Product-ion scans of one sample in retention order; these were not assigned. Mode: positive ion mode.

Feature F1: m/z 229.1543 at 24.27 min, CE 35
peaks <- data.frame(mz_values = c(69.948, 113.953, 123.949, 126.083, 142.069, 146.823, 170.028, 210.979),
  intensity_values = c(180, 37, 86, 29, 1000, 31, 104, 151))

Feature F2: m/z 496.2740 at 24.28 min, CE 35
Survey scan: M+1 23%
peaks <- data.frame(mz_values = c(149.048, 222.801, 226.924, 235.952, 236.763, 292.781, 304.117, 311.851, 312.672, 316.100, 334.011, 344.398, 346.846, 355.343, 359.084, 367.989, 377.976, 477.998),
  intensity_values = c(163, 145, 128, 96, 185, 201, 173, 179, 115, 191, 151, 85, 92, 107, 98, 98, 88, 1000))

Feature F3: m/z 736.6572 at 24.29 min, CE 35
peaks <- data.frame(mz_values = c(390.354, 560.962, 574.164),
  intensity_values = c(386, 1000, 489))

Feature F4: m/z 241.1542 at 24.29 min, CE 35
peaks <- data.frame(mz_values = c(83.948, 98.004, 128.063, 144.014, 158.094, 168.139, 196.026, 213.145, 223.056),
  intensity_values = c(182, 29, 269, 161, 27, 44, 1000, 66, 84))

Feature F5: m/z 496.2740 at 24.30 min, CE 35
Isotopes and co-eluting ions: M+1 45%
peaks <- data.frame(mz_values = c(167.022, 293.770, 311.984, 314.310, 320.198, 320.948, 321.934, 334.124, 335.211, 338.795, 347.354, 364.989, 388.442, 390.102, 436.289, 460.250, 476.891, 478.022),
  intensity_values = c(414, 245, 211, 112, 123, 129, 63, 256, 70, 70, 60, 89, 77, 118, 94, 294, 121, 1000))

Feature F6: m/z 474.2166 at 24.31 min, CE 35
peaks <- data.frame(mz_values = c(144.887, 163.063, 279.949, 308.075, 311.186, 311.993, 324.818, 326.182, 327.038, 339.011, 343.232, 357.827, 359.364, 380.974, 425.903, 438.213, 456.150, 457.428),
  intensity_values = c(235, 160, 99, 128, 151, 760, 311, 68, 155, 86, 217, 83, 226, 117, 93, 212, 1000, 119))

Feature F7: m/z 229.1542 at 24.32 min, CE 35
peaks <- data.frame(mz_values = c(69.922, 113.956, 123.947, 126.033, 141.923, 146.880, 170.007, 201.124, 210.983),
  intensity_values = c(172, 30, 61, 28, 1000, 36, 90, 21, 193))

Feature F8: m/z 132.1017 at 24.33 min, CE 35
peaks <- data.frame(mz_values = c(85.932),
  intensity_values = c(1000))

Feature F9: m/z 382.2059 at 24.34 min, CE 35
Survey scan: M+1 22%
peaks <- data.frame(mz_values = c(132.007, 145.986, 154.938, 190.032, 220.102, 232.954, 235.162, 247.035, 253.117, 263.834, 341.210, 345.995, 346.891, 355.257, 364.022, 364.973, 366.052, 373.059),
  intensity_values = c(1000, 49, 57, 42, 84, 65, 400, 42, 670, 93, 52, 77, 120, 68, 435, 122, 53, 123))

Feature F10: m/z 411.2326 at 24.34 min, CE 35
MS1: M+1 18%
peaks <- data.frame(mz_values = c(221.118, 249.139, 270.254, 280.194, 282.037, 293.050, 318.393, 348.202, 349.208, 350.945, 352.171, 369.200, 375.262, 393.024, 393.979, 396.134, 402.106, 402.908),
  intensity_values = c(166, 460, 136, 334, 141, 1000, 121, 116, 271, 255, 262, 177, 238, 884, 154, 117, 229, 171))

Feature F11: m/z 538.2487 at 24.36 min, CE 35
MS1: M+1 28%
peaks <- data.frame(mz_values = c(166.972, 209.149, 227.118, 282.906, 294.017, 300.088, 334.122, 340.140, 379.859, 388.652, 403.971, 405.801, 406.867, 409.399, 438.222, 494.017, 521.172, 522.361),
  intensity_values = c(91, 116, 1000, 99, 304, 135, 115, 144, 99, 124, 148, 82, 204, 259, 135, 180, 439, 433))

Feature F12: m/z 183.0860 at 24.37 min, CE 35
peaks <- data.frame(mz_values = c(68.885, 98.997, 111.041, 129.061, 137.112, 141.950, 146.979, 164.912, 165.984),
  intensity_values = c(44, 22, 31, 99, 30, 149, 564, 1000, 103))

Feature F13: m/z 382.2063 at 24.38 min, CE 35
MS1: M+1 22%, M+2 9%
peaks <- data.frame(mz_values = c(132.096, 167.170, 220.242, 235.032, 236.095, 251.205, 253.152, 280.063, 282.092, 300.190, 308.752, 326.103, 336.280, 346.727, 358.940, 363.299, 363.944, 365.086),
  intensity_values = c(1000, 67, 82, 145, 92, 32, 334, 30, 30, 43, 30, 40, 28, 133, 33, 41, 151, 38))

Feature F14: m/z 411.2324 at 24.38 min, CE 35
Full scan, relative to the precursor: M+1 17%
peaks <- data.frame(mz_values = c(131.911, 162.803, 166.981, 178.022, 188.071, 216.964, 236.164, 249.119, 280.045, 287.983, 292.042, 293.118, 313.355, 335.970, 353.042, 365.375, 387.850, 393.156),
  intensity_values = c(101, 52, 134, 52, 106, 105, 84, 364, 1000, 204, 100, 516, 71, 228, 83, 69, 61, 222))

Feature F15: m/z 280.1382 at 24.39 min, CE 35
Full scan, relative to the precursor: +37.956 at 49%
peaks <- data.frame(mz_values = c(89.887, 100.035, 118.025, 134.001, 150.053, 164.996, 204.112, 221.090, 234.035, 234.921, 249.254, 262.009, 262.927),
  intensity_values = c(23, 123, 1000, 28, 24, 107, 34, 482, 40, 30, 147, 83, 50))

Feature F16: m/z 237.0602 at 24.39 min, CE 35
peaks <- data.frame(mz_values = c(146.011, 151.014, 162.970, 166.108, 167.124, 177.101, 179.071, 180.127, 181.032, 191.103, 191.986, 193.199, 194.987, 201.110, 209.136, 218.979, 220.017, 221.225),
  intensity_values = c(808, 124, 81, 845, 122, 58, 48, 146, 41, 362, 630, 76, 76, 52, 296, 1000, 215, 60))

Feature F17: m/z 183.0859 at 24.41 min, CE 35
peaks <- data.frame(mz_values = c(68.966, 98.895, 111.063, 128.993, 136.971, 141.909, 147.003, 164.940, 165.998),
  intensity_values = c(34, 30, 29, 107, 38, 137, 606, 1000, 123))

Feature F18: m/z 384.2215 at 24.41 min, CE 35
peaks <- data.frame(mz_values = c(132.022, 253.097, 337.999, 366.255),
  intensity_values = c(1000, 25, 22, 36))

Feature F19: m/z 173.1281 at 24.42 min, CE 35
peaks <- data.frame(mz_values = c(80.994, 81.889, 97.974, 105.123, 116.969, 125.141, 126.140, 127.092, 129.084, 130.046, 131.014, 131.911, 140.958, 143.104, 145.012, 154.945, 158.108, 162.110),
  intensity_values = c(57, 50, 100, 63, 122, 45, 72, 239, 351, 145, 443, 353, 165, 137, 591, 1000, 68, 64))

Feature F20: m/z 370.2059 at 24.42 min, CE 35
peaks <- data.frame(mz_values = c(131.959, 132.964, 208.037, 239.142, 282.239, 324.016, 326.096, 328.028, 334.288, 352.049, 352.993),
  intensity_values = c(1000, 27, 150, 60, 23, 21, 31, 41, 29, 79, 21))

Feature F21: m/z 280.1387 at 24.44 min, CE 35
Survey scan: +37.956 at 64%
peaks <- data.frame(mz_values = c(100.018, 117.972, 120.869, 128.014, 144.051, 149.074, 165.081, 203.906, 205.211, 206.011, 215.110, 221.091, 223.167, 233.912, 236.128, 248.922, 262.101, 265.055),
  intensity_values = c(219, 1000, 34, 27, 37, 35, 24, 42, 26, 41, 89, 762, 75, 56, 35, 138, 124, 150))

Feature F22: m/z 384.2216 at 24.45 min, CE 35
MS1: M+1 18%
peaks <- data.frame(mz_values = c(132.069),
  intensity_values = c(1000))

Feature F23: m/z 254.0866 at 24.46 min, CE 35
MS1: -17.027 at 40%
peaks <- data.frame(mz_values = c(139.835, 145.960, 162.084, 164.974, 171.891, 176.075, 180.078, 194.079, 195.139, 206.177, 208.196, 210.192, 219.090, 220.007, 224.138, 226.146, 236.117, 236.818),
  intensity_values = c(21, 22, 22, 58, 27, 55, 23, 83, 27, 121, 117, 200, 678, 21, 25, 44, 695, 1000))

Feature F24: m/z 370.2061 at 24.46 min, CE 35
peaks <- data.frame(mz_values = c(132.055, 208.049, 239.115, 327.196, 352.434, 353.283),
  intensity_values = c(1000, 65, 51, 28, 93, 21))

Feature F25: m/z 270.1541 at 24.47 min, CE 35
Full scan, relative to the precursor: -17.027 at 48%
peaks <- data.frame(mz_values = c(137.982, 145.038, 152.983, 153.994, 157.956, 171.995, 176.107, 208.161, 213.158, 222.152, 223.870, 224.836, 226.117, 229.068, 233.992, 242.090, 252.101, 253.012),
  intensity_values = c(414, 39, 179, 47, 46, 609, 23, 29, 37, 55, 43, 68, 31, 61, 51, 60, 1000, 511))

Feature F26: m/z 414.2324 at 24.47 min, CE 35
peaks <- data.frame(mz_values = c(120.937, 132.074, 146.019, 252.148, 282.972, 378.204, 396.331, 397.209),
  intensity_values = c(52, 1000, 40, 101, 91, 29, 69, 33))

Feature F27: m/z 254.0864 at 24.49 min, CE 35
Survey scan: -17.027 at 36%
peaks <- data.frame(mz_values = c(146.070, 170.026, 176.110, 190.108, 194.020, 195.236, 206.097, 208.076, 210.150, 212.078, 218.064, 218.989, 224.971, 226.286, 230.858, 236.132, 236.837),
  intensity_values = c(72, 22, 99, 31, 35, 24, 137, 125, 219, 50, 143, 1000, 34, 33, 28, 903, 774))

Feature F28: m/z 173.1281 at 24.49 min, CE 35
peaks <- data.frame(mz_values = c(58.912, 67.046, 96.995, 97.924, 112.871, 117.122, 120.072, 122.834, 127.106, 129.173, 130.168, 131.106, 131.900, 136.950, 141.032, 145.042, 151.977, 155.027),
  intensity_values = c(35, 36, 37, 79, 36, 102, 39, 27, 188, 302, 168, 73, 121, 91, 101, 398, 57, 1000))

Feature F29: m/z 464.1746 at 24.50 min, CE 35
peaks <- data.frame(mz_values = c(170.037, 314.202, 332.139, 446.174),
  intensity_values = c(54, 89, 1000, 92))

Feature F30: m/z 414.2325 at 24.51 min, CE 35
peaks <- data.frame(mz_values = c(120.981, 122.165, 132.022, 145.925, 164.062, 252.060, 283.160, 286.226, 321.123, 338.999, 372.450, 396.352, 397.369),
  intensity_values = c(33, 22, 1000, 21, 28, 165, 84, 23, 23, 25, 24, 58, 22))

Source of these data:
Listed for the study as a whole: Petroselinum crispum, blank sample
Acquired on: LTQ-FT (Thermo Fisher Scientific)
Sample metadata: tissue: shoot; treatment: greenhouse grown, 34S labeled; cultivar: Paramount; organism: Petroselinum crispum
Study: LC-MS analysis of parsley
